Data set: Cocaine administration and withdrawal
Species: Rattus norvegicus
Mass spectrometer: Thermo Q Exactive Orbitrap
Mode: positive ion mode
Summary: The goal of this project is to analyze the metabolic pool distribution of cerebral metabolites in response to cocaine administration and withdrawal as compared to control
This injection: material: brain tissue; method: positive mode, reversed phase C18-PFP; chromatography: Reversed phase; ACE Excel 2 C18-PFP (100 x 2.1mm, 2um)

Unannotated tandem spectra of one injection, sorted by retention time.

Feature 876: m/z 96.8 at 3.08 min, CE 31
strong (>30%): 69.1 79.1 55.1
medium (5-30%): 97.2 67.2

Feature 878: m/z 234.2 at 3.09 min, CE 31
strong (>30%): 217.1

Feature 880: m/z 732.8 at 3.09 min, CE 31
strong (>30%): 674.9 563.9 712.8 679.4 377.1 476.1 564.5
medium (5-30%): 431.3 448.1 547.2 601.2 678.7 662.2 719.1

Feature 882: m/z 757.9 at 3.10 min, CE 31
strong (>30%): 564.1 707.5 708.1 712.7 674.7 559.2 703.5 744.7
medium (5-30%): 577.3 478.2 744.0 560.2 630.2 713.5

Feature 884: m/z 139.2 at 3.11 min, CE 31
strong (>30%): 121.1 139.1 111.1
medium (5-30%): 83.1 95.2 110.1 81.1
weak (<5%): 107.2 112.2 93.1

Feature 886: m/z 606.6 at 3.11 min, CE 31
strong (>30%): 564.1 594.8
medium (5-30%): 595.8 534.9 591.6 577.2 559.2 562.9 532.5 566.9 478.1 578.2 201.2 587.2

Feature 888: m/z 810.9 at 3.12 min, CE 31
strong (>30%): 791.3 799.0 792.5 787.1 781.8 785.0 748.1 794.7 742.3 760.7 779.7 798.1 800.0 743.3

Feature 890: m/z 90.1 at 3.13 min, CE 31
strong (>30%): 72.0 61.9
medium (5-30%): 60.9
weak (<5%): 73.0 58.1 57.1

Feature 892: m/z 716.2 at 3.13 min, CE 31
strong (>30%): 670.2 570.6 521.1 606.0 610.1 702.1 651.1
medium (5-30%): 559.2 634.9 562.0 663.4 596.8 602.1 556.5

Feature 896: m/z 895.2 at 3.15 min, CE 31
strong (>30%): 838.7 838.0
medium (5-30%): 813.4 860.6 829.3 878.6 877.5 839.8 807.2 745.2 763.4 663.5 605.8 846.5

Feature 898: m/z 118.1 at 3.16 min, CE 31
strong (>30%): 72.1

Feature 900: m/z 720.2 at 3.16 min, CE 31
strong (>30%): 670.0 513.7 559.2 478.1
medium (5-30%): 577.2 662.1 560.3 705.3 706.8 662.9 630.4 624.4 665.5 550.4

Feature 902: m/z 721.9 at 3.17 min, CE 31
strong (>30%): 679.5 520.9 570.2 606.1 571.0 660.4 617.2 556.5
medium (5-30%): 711.3 568.7 562.0 612.7 641.9 663.4

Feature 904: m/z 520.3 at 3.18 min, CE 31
strong (>30%): 503.2

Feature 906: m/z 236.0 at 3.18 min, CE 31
strong (>30%): 159.1
medium (5-30%): 218.6

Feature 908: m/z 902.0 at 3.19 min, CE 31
strong (>30%): 852.3
medium (5-30%): 853.2 843.6 878.5 605.5 877.5 798.9 867.4 855.5 813.6 888.6 763.4 520.8 822.6

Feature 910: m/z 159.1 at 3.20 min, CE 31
strong (>30%): 99.0 117.0
medium (5-30%): 57.1 141.1 103.1
weak (<5%): 61.1 102.3

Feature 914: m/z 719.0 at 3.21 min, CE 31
strong (>30%): 674.8 570.5 521.0 606.1
medium (5-30%): 707.5 561.6 638.5 563.7 655.8 609.3 663.4 613.6 634.0 706.8

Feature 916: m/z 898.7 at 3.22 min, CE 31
strong (>30%): 845.3
medium (5-30%): 846.3 878.6 836.7 877.5 864.2 884.9 521.0 817.8 859.5 763.4 794.1 835.9 813.5

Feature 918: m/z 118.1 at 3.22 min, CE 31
strong (>30%): 72.1

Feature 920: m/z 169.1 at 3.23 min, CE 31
strong (>30%): 151.1 150.1
medium (5-30%): 141.2
weak (<5%): 136.9

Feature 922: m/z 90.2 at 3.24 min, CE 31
strong (>30%): 72.1 61.9
medium (5-30%): 61.1 90.1 60.2 58.0

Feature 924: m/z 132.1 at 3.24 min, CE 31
strong (>30%): 86.1

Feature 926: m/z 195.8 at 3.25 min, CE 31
strong (>30%): 163.9
medium (5-30%): 177.1 178.1

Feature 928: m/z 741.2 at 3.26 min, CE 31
strong (>30%): 673.5 668.6 682.3 677.3 683.0 632.8 515.3
medium (5-30%): 633.6 660.6 687.4 624.5 623.8 548.2 669.5

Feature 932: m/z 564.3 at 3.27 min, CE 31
strong (>30%): 547.2

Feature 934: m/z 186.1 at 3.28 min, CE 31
strong (>30%): 167.1 169.0 110.0 168.1
medium (5-30%): 139.1 157.0 123.1 170.1 111.1 140.2 141.1 151.1 126.2 149.1

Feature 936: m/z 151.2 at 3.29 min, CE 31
strong (>30%): 123.1
medium (5-30%): 124.2 107.2 122.5

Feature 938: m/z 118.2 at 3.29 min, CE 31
strong (>30%): 72.1

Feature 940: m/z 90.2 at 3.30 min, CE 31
strong (>30%): 72.1 62.1
medium (5-30%): 61.4
weak (<5%): 57.2

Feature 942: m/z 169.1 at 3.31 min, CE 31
strong (>30%): 151.1 150.2
medium (5-30%): 141.2
weak (<5%): 136.9

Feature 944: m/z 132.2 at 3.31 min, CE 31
strong (>30%): 86.1

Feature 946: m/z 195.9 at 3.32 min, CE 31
strong (>30%): 164.0
medium (5-30%): 178.1
weak (<5%): 177.0 151.1

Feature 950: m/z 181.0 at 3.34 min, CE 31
strong (>30%): 134.1 149.0 133.2 163.1
medium (5-30%): 135.1 162.1 152.1 105.1
weak (<5%): 153.1 164.1 138.1 132.2 123.1

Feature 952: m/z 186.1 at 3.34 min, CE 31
strong (>30%): 167.1 169.1 110.2 168.3
medium (5-30%): 123.2 140.2 157.0 139.1 170.0 151.1 126.2 143.1 141.1 111.1

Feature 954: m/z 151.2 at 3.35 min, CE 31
strong (>30%): 123.1 107.1
medium (5-30%): 133.1 109.1 132.1 122.2 124.2 131.1 93.1

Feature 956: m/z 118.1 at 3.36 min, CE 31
strong (>30%): 72.1

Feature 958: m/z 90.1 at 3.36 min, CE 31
strong (>30%): 72.1 61.9
medium (5-30%): 60.8
weak (<5%): 57.2 58.9 73.1 90.2

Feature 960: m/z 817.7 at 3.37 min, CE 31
strong (>30%): 758.7 583.3 319.1 387.2 800.1 759.7 799.3
medium (5-30%): 447.2 649.2 658.1 584.3 731.5 696.4 330.2

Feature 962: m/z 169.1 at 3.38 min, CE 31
strong (>30%): 151.1 150.2
medium (5-30%): 141.2 137.1
weak (<5%): 123.2

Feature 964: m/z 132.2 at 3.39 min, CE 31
strong (>30%): 86.1

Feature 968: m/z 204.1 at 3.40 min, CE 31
strong (>30%): 186.0 158.1

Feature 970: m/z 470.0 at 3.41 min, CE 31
strong (>30%): 396.1 397.2 452.1 451.1
medium (5-30%): 423.1 453.2 425.2 424.2 426.1 433.3 462.9 434.1 393.0 407.1

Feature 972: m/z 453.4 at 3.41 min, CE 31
strong (>30%): 435.3 436.4
medium (5-30%): 209.2 336.3 226.2
weak (<5%): 210.3

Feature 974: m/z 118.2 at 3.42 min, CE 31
strong (>30%): 72.1

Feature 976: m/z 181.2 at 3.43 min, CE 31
strong (>30%): 134.2 133.1 135.1
weak (<5%): 136.2 162.0

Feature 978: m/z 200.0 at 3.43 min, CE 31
strong (>30%): 182.1 154.1 181.1
medium (5-30%): 183.2 125.1 74.2 167.0 100.2 111.2 153.3 124.1
weak (<5%): 171.1 163.2 157.1

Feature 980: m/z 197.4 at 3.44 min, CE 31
strong (>30%): 124.1
medium (5-30%): 179.1 180.2
weak (<5%): 165.2 170.1

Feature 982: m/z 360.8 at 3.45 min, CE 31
strong (>30%): 313.2 317.2 314.3 342.2 312.2 343.2 316.4
medium (5-30%): 332.2 361.2 315.3 298.5 344.2 341.1 318.2

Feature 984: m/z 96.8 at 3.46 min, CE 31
strong (>30%): 69.2 79.2 55.1
medium (5-30%): 97.0

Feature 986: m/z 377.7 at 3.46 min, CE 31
strong (>30%): 360.4 369.2 334.2 333.2
medium (5-30%): 359.1 243.1 361.3 332.1 135.2 330.0 331.3 349.1 315.1 346.4

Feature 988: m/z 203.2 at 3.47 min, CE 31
strong (>30%): 159.0 144.2
medium (5-30%): 185.0 186.0 184.0 156.0 160.1 157.3 171.1 175.0
weak (<5%): 161.1 176.4 130.1 167.0

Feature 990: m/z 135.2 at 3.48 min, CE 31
strong (>30%): 89.2
medium (5-30%): 135.2 107.1
weak (<5%): 116.9 73.2

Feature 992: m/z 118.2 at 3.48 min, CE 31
strong (>30%): 72.1

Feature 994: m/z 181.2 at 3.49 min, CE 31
strong (>30%): 134.1 133.2
medium (5-30%): 135.1 132.3
weak (<5%): 149.1 162.0

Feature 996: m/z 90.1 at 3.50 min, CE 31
strong (>30%): 72.1 62.1
medium (5-30%): 61.3 57.2 73.0
weak (<5%): 58.3 90.1 60.1

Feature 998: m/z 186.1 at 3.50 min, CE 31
strong (>30%): 167.1 169.0 110.1 168.2
medium (5-30%): 123.1 157.0 140.1 139.1 151.1 111.2 158.1 126.1 141.1 170.0

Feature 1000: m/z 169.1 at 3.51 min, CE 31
strong (>30%): 151.1 150.1
medium (5-30%): 137.0 141.2
weak (<5%): 123.2

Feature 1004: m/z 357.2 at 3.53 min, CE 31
strong (>30%): 340.1 348.6
weak (<5%): 340.9

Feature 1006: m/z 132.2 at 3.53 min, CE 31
strong (>30%): 86.1

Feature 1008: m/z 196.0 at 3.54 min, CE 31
strong (>30%): 163.9
weak (<5%): 178.1 177.1

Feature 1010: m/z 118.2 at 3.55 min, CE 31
strong (>30%): 72.1

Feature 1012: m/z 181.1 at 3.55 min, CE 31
strong (>30%): 134.1 133.2
medium (5-30%): 135.1 149.1 163.1
weak (<5%): 132.3 162.1

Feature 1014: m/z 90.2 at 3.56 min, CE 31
strong (>30%): 72.1 61.9
weak (<5%): 90.1 60.2

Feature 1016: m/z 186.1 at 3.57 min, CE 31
strong (>30%): 167.0 110.1 169.0 168.2
medium (5-30%): 157.1 140.2 139.2 123.1 158.1 126.1 141.1 170.0 111.2 151.2

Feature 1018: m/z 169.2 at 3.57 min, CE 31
strong (>30%): 151.1 150.1
medium (5-30%): 141.2 137.0
weak (<5%): 125.1 123.1

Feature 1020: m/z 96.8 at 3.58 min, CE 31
strong (>30%): 79.2 69.2 55.2
medium (5-30%): 67.2 68.4

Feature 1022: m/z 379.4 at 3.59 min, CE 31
strong (>30%): 370.7 362.2
weak (<5%): 245.2

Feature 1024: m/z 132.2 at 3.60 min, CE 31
strong (>30%): 86.1

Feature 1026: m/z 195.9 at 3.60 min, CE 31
strong (>30%): 163.9
weak (<5%): 178.1 177.1

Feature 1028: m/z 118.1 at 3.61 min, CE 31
strong (>30%): 72.2

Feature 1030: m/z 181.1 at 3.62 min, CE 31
strong (>30%): 134.1 133.2 149.1
medium (5-30%): 135.1 163.1
weak (<5%): 162.0 132.3

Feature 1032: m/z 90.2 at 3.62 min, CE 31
strong (>30%): 72.1 62.1 61.5
weak (<5%): 58.2 90.2 73.3

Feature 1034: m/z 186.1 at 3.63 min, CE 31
strong (>30%): 169.1 167.1 110.1 168.3
medium (5-30%): 123.1 157.2 139.1 151.2 170.0 140.1 154.1 141.2 158.2 153.1

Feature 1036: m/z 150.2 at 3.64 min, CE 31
strong (>30%): 123.1 132.1 131.1 107.2 133.2
medium (5-30%): 122.2 121.1 150.2 130.0
weak (<5%): 104.2 106.6 108.2 117.0

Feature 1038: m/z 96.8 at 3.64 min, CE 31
strong (>30%): 79.1 69.2 55.2
medium (5-30%): 67.2 68.2

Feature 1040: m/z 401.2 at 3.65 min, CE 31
strong (>30%): 384.2 392.7
weak (<5%): 295.4

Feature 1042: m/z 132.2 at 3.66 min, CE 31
strong (>30%): 86.1

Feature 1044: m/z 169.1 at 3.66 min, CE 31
strong (>30%): 151.1 150.1
medium (5-30%): 136.9 141.1
weak (<5%): 123.1

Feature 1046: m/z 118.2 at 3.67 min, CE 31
strong (>30%): 72.1

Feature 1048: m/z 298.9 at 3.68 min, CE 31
strong (>30%): 150.1
medium (5-30%): 149.2 212.1

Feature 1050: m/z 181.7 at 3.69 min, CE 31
strong (>30%): 134.1 133.1 135.1
medium (5-30%): 149.0
weak (<5%): 163.0 136.2 150.1

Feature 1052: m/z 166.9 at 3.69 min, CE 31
strong (>30%): 120.1 149.1 134.9
medium (5-30%): 121.2 138.1 150.1 139.2 148.2 123.1 107.1
weak (<5%): 125.1

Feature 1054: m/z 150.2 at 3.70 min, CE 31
strong (>30%): 132.2 131.1
medium (5-30%): 150.1 130.1 122.2 133.1 123.1

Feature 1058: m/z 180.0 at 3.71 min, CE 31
strong (>30%): 163.2 161.1 133.1
medium (5-30%): 134.1 162.1 121.2 119.2 132.1
weak (<5%): 151.1 152.1 135.1

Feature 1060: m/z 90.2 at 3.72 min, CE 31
strong (>30%): 72.2 61.9
medium (5-30%): 61.2 90.3 73.1
weak (<5%): 60.3

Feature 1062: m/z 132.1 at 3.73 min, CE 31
strong (>30%): 86.1

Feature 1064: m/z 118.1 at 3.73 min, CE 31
strong (>30%): 72.1

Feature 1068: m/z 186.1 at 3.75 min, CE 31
strong (>30%): 167.1 110.1 169.0 168.2
medium (5-30%): 157.1 123.1 139.1 126.2 170.0 149.2 158.1 143.1 140.2 111.1

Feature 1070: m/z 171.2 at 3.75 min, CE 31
strong (>30%): 89.1
medium (5-30%): 72.1 153.0 152.1

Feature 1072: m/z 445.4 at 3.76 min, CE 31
strong (>30%): 428.2 436.7
medium (5-30%): 428.8 273.6 251.6 295.4 229.6
weak (<5%): 392.9 414.8 339.4
